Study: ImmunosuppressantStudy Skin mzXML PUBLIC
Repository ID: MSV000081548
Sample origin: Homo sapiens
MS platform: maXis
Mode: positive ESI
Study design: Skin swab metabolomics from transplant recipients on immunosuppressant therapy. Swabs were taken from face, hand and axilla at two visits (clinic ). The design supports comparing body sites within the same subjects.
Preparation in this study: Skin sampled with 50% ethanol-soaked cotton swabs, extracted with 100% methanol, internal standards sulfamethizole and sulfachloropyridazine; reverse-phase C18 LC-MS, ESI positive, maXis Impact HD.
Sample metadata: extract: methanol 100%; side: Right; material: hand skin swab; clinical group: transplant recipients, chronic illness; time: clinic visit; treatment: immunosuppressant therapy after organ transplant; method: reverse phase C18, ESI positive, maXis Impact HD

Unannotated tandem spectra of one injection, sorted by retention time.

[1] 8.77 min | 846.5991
M/Z: 227.2004 228.2045 229.2072 846.5992
Rel. Int.: 87 69 35 999

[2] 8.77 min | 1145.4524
M/Z: 89.0605 119.0529 133.0860 134.0915 145.0692 147.0472 159.1005 163.0781 164.0796 167.0571 177.1120 189.0934 207.1043 208.1057 233.1196 251.1314 252.1345 513.3084 1141.4974 1142.4963 1143.4978 1145.4526
Rel. Int.: 104 111 226 42 39 142 54 144 41 38 103 58 224 49 47 154 41 76 50 91 64 999

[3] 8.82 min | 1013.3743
M/Z: 89.0614 119.0525 120.0529 133.0866 134.0917 145.0650 147.0476 163.0782 165.0773 167.0543 177.1134 189.0936 191.0718 207.1055 208.1081 251.1310 252.1338 283.1758 299.0593 381.2296 382.2325 1013.3738
Rel. Int.: 21 52 11 40 10 12 51 49 12 11 22 16 11 50 12 19 17 16 12 41 15 999

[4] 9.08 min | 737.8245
M/Z: 89.0604 119.0528 133.0858 145.0682 147.0471 149.0452 163.0784 167.0555 177.1123 189.0939 207.1046 221.0834 225.0414 239.0941 241.0905 251.1305 299.0600 737.8232
Rel. Int.: 23 49 44 11 30 14 26 28 22 11 26 11 8 24 7 12 11 999

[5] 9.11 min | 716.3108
M/Z: 89.0610 119.0528 133.0868 144.0809 147.0475 149.0436 163.0785 167.0554 173.1539 175.0960 177.1129 207.1074 221.1346 239.0938 251.1293 283.1729 299.0581 429.2800 714.4384 716.3098
Rel. Int.: 54 67 73 50 59 33 50 91 35 36 54 69 35 60 41 30 45 36 31 999

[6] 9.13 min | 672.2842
M/Z: 89.0602 119.0524 120.0535 133.0861 147.0486 149.0453 163.0771 167.0546 168.0549 189.0949 207.1041 225.0410 239.0947 251.1280 669.4789 669.5446 672.2844
Rel. Int.: 28 68 23 47 32 26 33 56 22 24 36 22 58 21 23 21 999

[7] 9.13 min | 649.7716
M/Z: 89.0609 119.0537 121.0323 133.0862 145.0695 147.0480 149.0457 163.0784 167.0547 177.1113 189.0953 207.1060 211.0912 239.0959 241.0949 299.0599 301.0623 647.4810 649.7709
Rel. Int.: 22 54 12 36 12 30 9 16 48 11 10 20 11 32 11 17 12 9 999

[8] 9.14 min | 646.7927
M/Z: 77.0065 89.0595 119.0525 120.0538 121.0305 133.0862 147.0461 149.0475 163.0775 165.0574 167.0547 177.1150 189.0970 207.1054 211.0909 223.0624 225.0449 239.0936 251.1313 299.0604 355.0737 357.0620
Rel. Int.: 156 516 999 167 251 681 841 154 561 169 724 165 193 585 182 149 171 481 275 323 173 149

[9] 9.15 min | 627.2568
M/Z: 119.0528 133.0867 147.0468 148.0497 149.0449 163.0820 167.0555 207.1070 211.0953 212.0959 239.0939 251.1321 299.0626 313.2008 345.2047 355.0685 371.2455 395.3668 623.4641 624.4658 625.4779 627.2568
Rel. Int.: 28 52 45 21 36 52 54 28 57 31 40 23 21 37 20 26 25 27 22 62 26 999

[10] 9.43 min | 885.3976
M/Z: 89.0596 115.0756 119.0522 133.0859 145.0674 147.0471 163.0778 164.0797 167.0543 177.1112 189.0945 207.1045 221.1377 225.0419 233.1204 239.0949 251.1301 295.1552 299.0608 355.0692 882.9161 885.3964
Rel. Int.: 144 63 178 272 59 169 153 30 59 111 71 216 29 43 32 70 130 46 54 50 29 999

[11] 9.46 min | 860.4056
M/Z: 89.0604 119.0531 121.0312 133.0858 145.0671 147.0467 149.0428 159.1016 163.0779 167.0554 177.1115 189.0921 190.0932 195.0499 207.1035 208.1054 221.1381 225.0428 233.1199 239.0928 251.1290 355.0698
Rel. Int.: 655 703 127 999 175 810 118 258 604 234 481 225 121 167 724 168 134 161 288 309 325 157

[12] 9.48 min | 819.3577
M/Z: 89.0602 119.0521 133.0857 147.0479 148.0484 149.0450 163.0775 164.0778 167.0557 177.1125 189.0941 202.1102 207.1036 225.0409 233.1209 239.0938 251.1299 299.0630 355.0687 817.6293 819.3564
Rel. Int.: 37 64 81 45 15 17 49 15 30 39 27 16 72 15 18 50 29 21 20 19 999

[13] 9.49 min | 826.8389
M/Z: 89.0602 115.0753 119.0520 133.0855 147.0470 163.0780 167.0548 177.1117 189.0908 207.1038 221.1350 225.0401 239.0954 251.1302 299.0601 300.0632 307.2658 359.0247 796.3494 796.8580 819.3168 826.8368
Rel. Int.: 52 22 153 113 117 125 39 40 24 102 27 38 71 39 52 22 21 25 39 29 22 999

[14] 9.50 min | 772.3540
M/Z: 89.0600 119.0527 133.0855 145.0676 147.0469 149.0437 163.0783 167.0550 177.1123 189.0936 191.0723 207.1039 208.1050 221.0843 225.0423 233.1192 239.0954 251.1304 295.1552 299.0613 355.0706 359.0271
Rel. Int.: 503 903 999 186 734 157 574 325 367 204 138 731 137 155 148 120 389 389 137 185 109 109

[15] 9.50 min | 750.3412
M/Z: 89.0602 115.0754 119.0525 133.0861 145.0683 147.0467 149.0440 159.1009 163.0787 167.0550 168.0561 177.1118 189.0941 207.1038 221.0849 225.0422 233.1198 239.0945 251.1306 299.0599 355.0677 359.0272
Rel. Int.: 563 135 999 920 345 991 267 126 809 541 117 374 280 849 115 206 130 462 384 193 174 124

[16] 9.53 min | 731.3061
M/Z: 89.0604 119.0520 133.0857 145.0692 147.0471 149.0458 163.0781 167.0561 168.0560 177.1129 207.1044 225.0418 239.0952 240.0952 251.1305 299.0605 355.0705 731.3065
Rel. Int.: 29 47 45 11 36 13 27 30 10 9 28 11 22 12 16 9 9 999

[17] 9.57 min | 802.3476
M/Z: 89.0603 119.0523 120.0538 133.0861 145.0676 147.0470 148.0499 149.0456 159.1010 163.0785 167.0554 177.1119 189.0939 207.1048 208.1083 225.0428 239.0947 240.0961 251.1301 252.1340 295.1576 299.0612
Rel. Int.: 466 952 96 999 154 688 102 196 101 695 307 332 324 865 120 230 313 100 400 108 104 186

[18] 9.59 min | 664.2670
M/Z: 115.0756 117.0930 119.0529 133.0869 134.0868 147.0458 163.0768 165.0560 195.0460 207.1048 225.0452 283.2625 284.2615 309.2787 563.3787 651.4269 661.4404 661.5021 664.2648
Rel. Int.: 48 47 73 83 40 43 56 47 73 54 41 69 40 51 48 42 49 88 999

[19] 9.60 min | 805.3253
M/Z: 89.0602 119.0520 133.0859 145.0679 147.0473 149.0448 163.0773 167.0552 177.1129 189.0928 207.1045 208.1082 225.0426 227.2001 239.0948 251.1300 255.2318 283.2614 299.0604 805.3248
Rel. Int.: 21 48 42 13 44 14 36 25 20 10 40 9 11 19 25 26 17 29 12 999

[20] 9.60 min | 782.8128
M/Z: 89.0602 119.0525 120.0543 121.0319 133.0858 145.0678 147.0473 149.0444 163.0782 167.0548 177.1115 189.0931 207.1047 208.1056 225.0409 233.1213 239.0938 251.1305 299.0600 782.8118
Rel. Int.: 35 53 9 9 56 10 49 13 34 28 13 13 45 11 16 11 20 24 9 999

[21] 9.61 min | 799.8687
M/Z: 89.0604 119.0522 133.0861 145.0680 147.0469 149.0448 159.1014 163.0781 165.0580 167.0559 177.1111 189.0941 191.0725 207.1039 208.1077 225.0433 239.0942 251.1297 295.1580 299.0609 355.0698 797.6045
Rel. Int.: 417 999 725 210 808 109 99 832 108 384 232 282 113 763 106 211 390 422 120 146 161 112

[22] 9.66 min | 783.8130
M/Z: 89.0598 119.0523 133.0873 147.0468 163.0787 167.0546 207.1035 239.0954 251.1300 255.2301 782.3118 783.8127
Rel. Int.: 50 81 41 48 42 38 66 41 21 30 999 892

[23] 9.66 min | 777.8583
M/Z: 89.0609 119.0523 133.0862 147.0480 148.0509 163.0788 167.0552 177.1112 189.0936 191.0737 207.1056 208.1083 221.0801 225.0423 239.0954 249.1506 251.1300 255.2307 299.0655 775.3311 775.5703 775.8277
Rel. Int.: 463 880 865 999 167 550 405 405 239 150 606 195 134 179 467 143 466 293 168 164 255 162

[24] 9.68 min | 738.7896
M/Z: 89.0612 119.0523 120.0550 133.0851 145.0688 147.0483 149.0466 163.0783 167.0548 177.1124 207.1037 221.1378 239.0923 251.1330 252.1365 255.2328 269.2458 283.2635 735.4481 738.7886
Rel. Int.: 30 46 15 23 22 55 14 62 42 17 38 17 29 25 18 25 16 24 14 999

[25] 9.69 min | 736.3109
M/Z: 89.0605 119.0537 133.0859 134.0902 145.0687 147.0486 149.0466 163.0792 164.0799 167.0566 177.1130 189.0958 207.1040 208.1048 221.1389 225.0439 249.1532 251.1309 255.2306 283.2614 293.1787 355.0714
Rel. Int.: 383 999 757 176 182 535 159 595 176 302 312 196 436 180 210 298 180 200 420 159 159 187

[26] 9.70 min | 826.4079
M/Z: 89.0600 115.0738 119.0518 133.0874 144.0780 163.0786 166.0914 167.0567 177.1133 207.1029 221.1370 239.0932 255.2321 269.2467 270.2499 283.1740 283.2626 284.2676 355.0701 613.3385 823.6234 824.6353
Rel. Int.: 533 137 162 759 179 247 181 168 393 190 204 313 445 741 181 273 999 247 155 176 336 295

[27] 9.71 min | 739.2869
M/Z: 89.0606 119.0526 133.0857 144.0757 147.0472 163.0788 167.0573 177.1119 178.1145 188.1025 189.0942 207.1034 221.1369 239.0953 255.2314 269.2476 299.0636 739.2869
Rel. Int.: 61 37 95 30 24 35 29 66 20 24 27 38 29 31 41 28 29 999

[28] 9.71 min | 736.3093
M/Z: 89.0603 119.0534 133.0857 144.0777 145.0681 147.0472 163.0779 166.0921 167.0564 177.1128 178.1136 188.1043 207.1052 221.1384 225.0394 239.0960 251.1336 255.2299 283.1741 293.1736 569.3154
Rel. Int.: 399 722 999 273 199 560 445 134 357 732 128 235 459 140 207 318 207 293 432 142 146

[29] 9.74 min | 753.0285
M/Z: 89.0604 119.0522 133.0858 134.0888 144.0767 163.0773 166.0898 167.0558 177.1115 188.1009 207.1049 210.1151 221.1378 225.0408 239.0943 281.2463 282.2482 283.1744 309.1919 479.2448 525.2827 569.3157
Rel. Int.: 309 149 999 142 274 153 314 130 919 214 125 194 330 185 238 236 137 498 184 127 133 135

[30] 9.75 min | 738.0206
M/Z: 89.0599 133.0861 144.0767 166.0905 167.0561 175.0949 177.1117 188.1026 207.1043 210.1180 221.1369 225.0421 232.1273 239.0941 251.1303 255.2318 283.1753 309.1884 331.1679 525.2844 567.2926 569.3132
Rel. Int.: 374 999 312 158 237 110 698 275 121 151 285 136 143 119 120 115 371 110 116 120 130 199

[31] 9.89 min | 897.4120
M/Z: 89.0596 115.0750 119.0519 133.0853 145.0665 147.0463 159.1010 163.0774 167.0548 177.1110 189.0927 207.1033 208.1056 221.1363 225.0404 233.1195 239.0930 251.1292 295.1542 299.0589 355.0678 897.4101
Rel. Int.: 480 170 522 999 185 519 161 450 164 400 231 638 122 118 101 116 176 389 100 153 134 140

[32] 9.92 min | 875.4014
M/Z: 89.0600 115.0754 119.0521 133.0856 145.0673 147.0469 149.0437 159.1004 163.0780 167.0545 177.1114 189.0926 207.1038 208.1053 221.1366 225.0413 233.1190 239.0940 251.1295 295.1564 299.0614 875.3979
Rel. Int.: 367 156 599 999 183 673 106 199 458 233 368 240 723 109 118 140 143 268 475 110 164 102

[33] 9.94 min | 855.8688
M/Z: 89.0599 119.0524 133.0862 145.0683 147.0469 149.0454 163.0781 167.0550 177.1114 189.0946 207.1043 239.0945 251.1304 855.8687
Rel. Int.: 15 19 26 6 18 6 18 8 9 5 20 16 9 999

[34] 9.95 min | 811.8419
M/Z: 89.0605 119.0526 133.0856 145.0685 147.0472 149.0462 163.0779 167.0553 177.1108 207.1036 225.0397 226.9509 239.0937 251.1336 809.6440 811.8412
Rel. Int.: 14 25 31 5 19 6 24 9 7 20 5 5 17 15 7 999
